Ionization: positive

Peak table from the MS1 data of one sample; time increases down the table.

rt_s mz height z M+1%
1023 528.553 1.3e1 - -
1023 259.156 1.2e1 - -
1023 716.700 1.1e1 - -
1023 105.955 1.0e1 - -
1023 279.165 7.1e0 - -
1023 157.088 7.1e0 - -
1023 588.546 3.8e1 - -
1023 678.694 3.6e1 - -
1023 674.661 3.4e1 - -
1023 510.507 3.3e1 - -
1024 576.552 3.7e1 - -
1024 540.555 3.4e1 - -
1024 593.585 3.2e1 - -
1024 623.629 3.1e1 - -
1024 690.696 2.5e1 - -
1024 217.111 2.2e1 - -
1024 542.584 1.6e1 - -
1024 112.116 1.0e1 - -
1024 215.135 1.9e1 - -
1024 625.645 1.9e1 - -
1024 527.538 1.6e1 - -
1024 500.525 1.6e1 - -
1025 642.592 3.3e1 - -
1025 102.093 1.6e1 - -
1025 575.540 1.6e1 - -
1025 359.246 1.4e1 - -
1025 663.654 2.5e1 - -
1025 555.574 2.0e1 - -
1025 701.666 1.8e1 - -
1025 492.450 1.5e1 - -
1025 124.088 1.3e1 - -
1025 575.409 1.2e1 - -
1026 646.620 3.9e1 - -
1026 583.602 2.7e1 - -
1026 526.437 2.1e1 - -
1026 702.688 1.9e1 - -
1026 567.555 2.8e1 - -
1026 549.526 2.3e1 - -
1026 414.272 1.7e1 - -
1026 359.233 1.6e1 - -
1026 452.413 1.2e1 - -
1026 485.502 9.7e0 - -
1026 587.525 9.1e0 - -
1027 658.623 3.5e1 - -
1027 532.485 2.2e1 - -
1027 743.498 1.8e1 - -
1027 619.445 1.1e1 - -
1027 588.556 3.7e1 - -
1027 182.193 3.6e1 - -
1027 574.535 3.5e1 - -
1027 510.496 3.0e1 - -
1027 537.517 2.7e1 - -
1027 535.498 2.4e1 - -
1027 539.532 1.9e1 - -
1027 734.719 1.6e1 - -
1028 662.657 4.4e1 - -
1028 600.557 2.6e1 - -
1028 680.463 2.1e1 - -
1028 547.502 1.8e1 - -
1028 630.602 4.5e1 - -
1028 742.515 4.1e1 - -
1028 522.505 4.1e1 - -
1028 638.656 3.6e1 - -
1028 570.601 2.0e1 - -
1028 736.750 1.4e1 - -
1028 556.491 1.1e1 - -
1029 562.534 4.5e1 - -
1029 688.672 3.8e1 - -
1029 684.646 2.3e1 - -
1029 589.546 2.2e1 - -
1029 102.096 2.0e1 - -
1029 507.479 1.8e1 - -
1029 744.743 1.2e1 - -
1029 265.967 3.2e1 - -
1029 443.340 3.0e1 - -
1029 623.640 2.6e1 - -
1029 666.690 2.4e1 - -
1029 355.287 2.0e1 - -
1029 141.962 1.6e1 - -
1030 644.608 3.9e1 - -
1030 419.327 3.9e1 - -
1030 609.615 3.9e1 - -
1030 581.591 3.3e1 - -
1030 588.545 3.2e1 - -
1030 534.508 3.0e1 - -
1030 602.562 3.8e1 - -
1030 619.601 3.1e1 - -
1030 579.574 2.9e1 - -
1030 520.486 2.8e1 - -
1030 699.226 1.7e1 - -
1030 529.461 1.3e1 - -
1030 234.969 6.1e0 - -
1031 621.619 3.8e1 - -
1031 714.676 2.1e1 - -
1031 676.672 4.4e1 - -
1031 652.667 3.9e1 - -
1031 567.567 3.0e1 - -
1031 553.545 2.3e1 - -
1031 158.969 2.1e1 - -
1031 528.554 1.7e1 - -
1031 484.490 1.6e1 - -
1031 687.191 9.1e0 - -
1031 557.485 9.1e0 - -
1032 548.519 3.9e1 - -
1032 702.698 3.0e1 - -
1032 527.541 1.6e1 - -
1033 630.581 3.7e1 - -
1033 645.619 2.5e1 - -
1033 563.525 2.2e1 - -
1033 700.670 1.9e1 - -
1033 171.152 1.0e1 - -
1033 130.161 8.1e0 - -
1033 593.581 3.4e1 - -
1033 674.650 3.2e1 - -
1033 441.304 3.1e1 - -
1033 605.581 2.8e1 - -
1033 558.494 1.9e1 - -
1033 732.702 1.5e1 - -
1033 685.636 1.2e1 - -
1033 401.947 1.2e1 - -
1033 729.683 1.1e1 - -
1033 475.399 8.1e0 - -
1034 524.522 4.5e1 - -
1034 662.664 3.8e1 - -
1034 581.579 3.7e1 - -
1034 496.481 2.8e1 - -
1034 673.638 2.2e1 - -
1034 571.492 2.2e1 - -
1034 716.697 2.0e1 - -
1034 105.959 1.5e1 - -
1034 173.087 1.2e1 - -
1034 400.319 1.2e1 - -
1034 407.349 7.1e0 - -
1034 617.585 2.3e1 - -
1034 695.675 1.3e1 - -
1035 658.626 4.1e1 1 63
1035 522.506 3.6e1 - -
1035 560.529 3.0e1 - -
1035 183.192 7.1e0 - -
1035 182.193 3.8e1 - -
1035 678.672 3.6e1 - -
1035 510.503 3.2e1 - -
1035 556.582 2.3e1 - -
1036 226.958 3.2e1 - -
1036 391.295 2.2e1 - -
1036 506.463 1.6e1 - -
1036 505.455 1.2e1 - -
1036 602.563 4.5e1 - -
1036 443.339 3.6e1 - -
1036 359.243 1.7e1 - -
1037 638.645 4.5e1 - -
1037 692.698 2.9e1 - -
1037 577.550 2.6e1 - -
1037 563.545 2.5e1 - -
1037 706.697 2.2e1 - -
1037 700.676 2.1e1 - -
1037 421.332 2.1e1 - -
1037 517.455 1.4e1 - -
1037 610.629 4.5e1 - -
1037 664.662 3.5e1 - -
1037 508.495 2.4e1 - -
1037 102.090 2.1e1 - -
1037 687.653 1.5e1 - -
1038 146.985 4.5e1 - -
1038 628.581 3.7e1 - -
1038 355.283 2.8e1 - -
1038 549.517 2.3e1 - -
1038 518.482 1.8e1 - -
1038 728.697 1.5e1 - -
1038 588.543 3.3e1 - -
1038 534.500 3.2e1 - -
1038 495.470 1.6e1 - -
1039 609.616 3.9e1 - -
1039 644.614 3.9e1 - -
1039 560.521 3.1e1 - -
1039 339.349 3.0e1 - -
1039 103.960 2.3e1 - -
1039 519.451 1.8e1 - -
1039 585.502 1.3e1 - -
1039 568.583 4.3e1 - -
1039 676.680 4.1e1 - -
1039 597.625 2.2e1 - -
1039 533.489 2.1e1 - -
1039 671.635 2.1e1 - -
1039 556.461 1.2e1 - -
1039 733.752 1.2e1 - -
1039 197.982 9.1e0 - -
1040 528.539 2.2e1 - -
1040 229.143 2.1e1 - -
1040 625.649 2.1e1 - -
1040 545.499 1.6e1 - -
1040 713.669 9.9e0 - -
1040 273.174 4.1e1 1 22
1040 595.598 3.5e1 - -
1040 579.570 3.2e1 - -
1040 647.629 3.1e1 - -
1040 512.519 3.0e1 - -
1040 217.113 2.5e1 - -
1040 667.687 1.9e1 - -
1040 354.299 9.1e0 - -
1041 563.526 2.0e1 - -
1041 141.962 1.8e1 - -
1041 105.956 1.7e1 - -
1041 721.695 1.6e1 - -
1041 171.149 9.1e0 - -
1041 725.643 7.2e0 - -
1041 508.484 2.7e1 - -
1041 129.991 2.2e1 - -
1041 621.445 1.8e1 - -
1041 707.725 1.8e1 - -
1041 728.681 1.4e1 - -
1042 548.515 3.9e1 - -
1042 537.529 2.7e1 - -
1042 629.576 2.2e1 - -
1042 722.734 1.8e1 - -
1042 149.030 1.3e1 - -
1042 717.746 7.1e0 - -
1042 674.666 4.1e1 - -
1042 660.649 4.1e1 - -
1042 146.989 3.8e1 - -
1042 510.501 3.1e1 - -
1042 584.508 2.3e1 - -
1042 406.334 2.2e1 - -
1043 602.571 4.5e1 - -
1043 616.587 4.5e1 - -
1043 690.685 3.3e1 - -
1043 675.662 3.0e1 - -
1043 443.334 2.6e1 - -
1043 215.131 2.5e1 - -
1043 561.514 2.2e1 - -
1043 452.425 1.2e1 - -
1043 613.536 1.1e1 - -
1043 554.572 3.8e1 - -
1043 672.640 2.7e1 - -
1043 547.487 2.2e1 - -
1043 304.980 1.7e1 - -
1044 677.678 2.8e1 - -
1044 492.441 1.7e1 - -
1044 712.646 1.5e1 - -
1044 635.632 3.8e1 - -
1044 686.650 2.6e1 - -
1044 526.430 2.4e1 - -
1044 525.541 1.5e1 - -
1045 664.667 4.1e1 - -
1045 653.672 2.2e1 - -
1045 513.521 1.4e1 - -
1045 419.308 1.1e1 - -
1045 621.607 4.1e1 - -
1045 129.994 3.0e1 - -
1045 642.608 2.5e1 - -
1045 544.500 1.9e1 - -
1045 671.623 1.6e1 - -
1045 440.957 7.1e0 - -
1046 676.673 3.1e1 - -
1046 124.091 1.2e1 - -
1046 593.578 3.4e1 - -
1046 158.969 3.4e1 - -
1046 560.516 2.9e1 - -
1046 583.608 2.2e1 - -
1046 621.432 1.8e1 - -
1046 533.483 1.7e1 - -
1046 584.625 1.6e1 - -
1046 173.082 1.4e1 - -
1046 470.484 1.1e1 - -
1046 112.114 6.1e0 - -
1047 265.971 3.6e1 - -
1047 619.603 3.2e1 - -
1047 661.637 2.9e1 - -
1047 541.558 2.5e1 - -
1047 158.973 2.5e1 - -
1047 339.349 2.2e1 - -
1047 704.756 1.3e1 - -
1047 597.613 2.6e1 - -
1047 103.959 2.4e1 - -
1047 170.099 1.1e1 - -
1047 585.514 1.1e1 - -
1047 182.969 1.0e1 - -
1048 522.500 3.0e1 - -
1048 659.633 2.6e1 - -
1048 678.705 2.3e1 - -
1048 217.108 2.3e1 - -
1048 438.410 1.3e1 - -
1048 554.569 4.5e1 - -
1048 638.656 4.3e1 - -
1048 146.983 3.8e1 - -
1048 655.601 1.3e1 - -
1048 362.937 1.3e1 - -
1048 623.506 7.1e0 - -
1049 226.953 3.8e1 - -
1049 605.581 3.2e1 - -
1049 494.471 2.2e1 - -
1049 112.021 8.1e0 - -
1049 624.639 4.3e1 - -
1049 660.638 4.1e1 - -
1049 674.655 3.7e1 - -
1049 676.682 3.4e1 - -
1049 574.542 3.4e1 - -
1049 690.679 2.4e1 - -
1049 523.489 2.2e1 - -
1049 696.640 1.2e1 - -
1050 567.569 3.5e1 - -
1050 546.495 2.5e1 - -
1050 512.512 2.5e1 - -
1050 482.462 2.4e1 - -
1050 492.453 1.6e1 - -
1050 559.499 1.6e1 - -
1050 562.538 4.5e1 - -
1050 630.597 3.7e1 - -
1050 651.656 3.2e1 - -
1050 704.703 2.5e1 - -
1050 570.593 1.8e1 - -
1050 740.689 1.5e1 - -
1050 744.710 1.3e1 - -
1050 102.079 1.2e1 - -
1050 472.484 1.1e1 - -
1050 157.084 8.1e0 - -
1051 525.527 2.2e1 - -
1051 586.538 2.2e1 - -
1051 666.692 2.9e1 - -
1051 532.495 1.9e1 - -
1051 391.299 1.4e1 - -
1052 644.606 3.4e1 - -
1052 633.618 3.3e1 - -
1052 498.509 2.4e1 - -
1052 561.521 2.0e1 - -
1052 490.445 1.6e1 - -
1052 548.525 3.6e1 - -
1052 534.513 3.6e1 - -
1052 623.623 3.1e1 - -
1052 563.536 2.7e1 - -
1052 589.548 2.3e1 - -
1052 573.520 2.0e1 - -
1052 655.589 1.9e1 - -
1052 518.472 1.7e1 - -
1052 149.935 1.2e1 - -
1052 529.438 9.1e0 - -
1053 664.679 3.8e1 - -
1053 581.575 3.4e1 - -
1053 413.277 2.3e1 - -
1053 535.505 1.6e1 - -
1053 536.525 4.5e1 - -
1053 609.613 2.9e1 - -
1053 525.508 2.4e1 - -
1053 509.496 1.9e1 - -
1053 147.937 1.1e1 - -
1053 170.104 9.1e0 - -
1054 660.649 4.1e1 - -
1054 672.657 3.4e1 - -
1054 537.528 2.8e1 - -
1054 631.603 2.6e1 - -
1054 519.465 1.8e1 - -
1054 393.301 9.1e0 - -
1054 478.437 9.1e0 - -
1054 217.112 2.3e1 - -
1054 505.447 1.3e1 - -
1054 768.736 6.1e0 - -
1055 522.507 3.2e1 - -
1055 635.620 3.2e1 - -
1055 567.576 2.8e1 - -
1055 553.552 2.1e1 - -
1055 399.315 1.7e1 - -
1055 527.540 1.2e1 - -
1056 105.956 4.3e1 - -
1056 510.508 3.6e1 - -
1056 625.647 2.4e1 - -
1056 259.156 1.4e1 - -
1057 401.941 3.5e1 - -
1057 802.786 2.5e1 - -
1057 304.984 1.9e1 - -
1057 547.500 1.8e1 - -
1057 466.438 1.0e1 - -
1057 217.108 2.8e1 - -
1057 642.599 2.6e1 - -
1057 682.634 1.8e1 - -
1057 545.464 1.4e1 - -
1057 493.451 1.0e1 - -
1058 633.624 2.7e1 - -
1058 647.644 2.4e1 - -
1058 603.553 2.1e1 - -
1058 571.601 7.4e0 - -
1058 149.936 7.1e0 - -
1058 469.936 4.1e1 - -
1058 190.994 2.0e1 - -
1058 492.453 1.5e1 - -
1058 818.800 1.0e1 - -
1059 688.662 3.2e1 - -
1059 605.902 2.5e1 - -
1059 687.650 1.3e1 - -
1059 526.528 3.1e1 - -
1059 600.554 2.8e1 - -
1059 684.650 2.0e1 - -
1059 551.525 2.0e1 - -
1059 484.479 1.5e1 - -
1059 599.508 1.3e1 - -
1059 489.408 1.0e1 - -
1059 707.714 9.7e0 - -
1059 234.014 7.1e0 - -
1060 661.636 3.2e1 - -
1060 663.654 2.8e1 - -
1060 666.808 2.1e1 - -
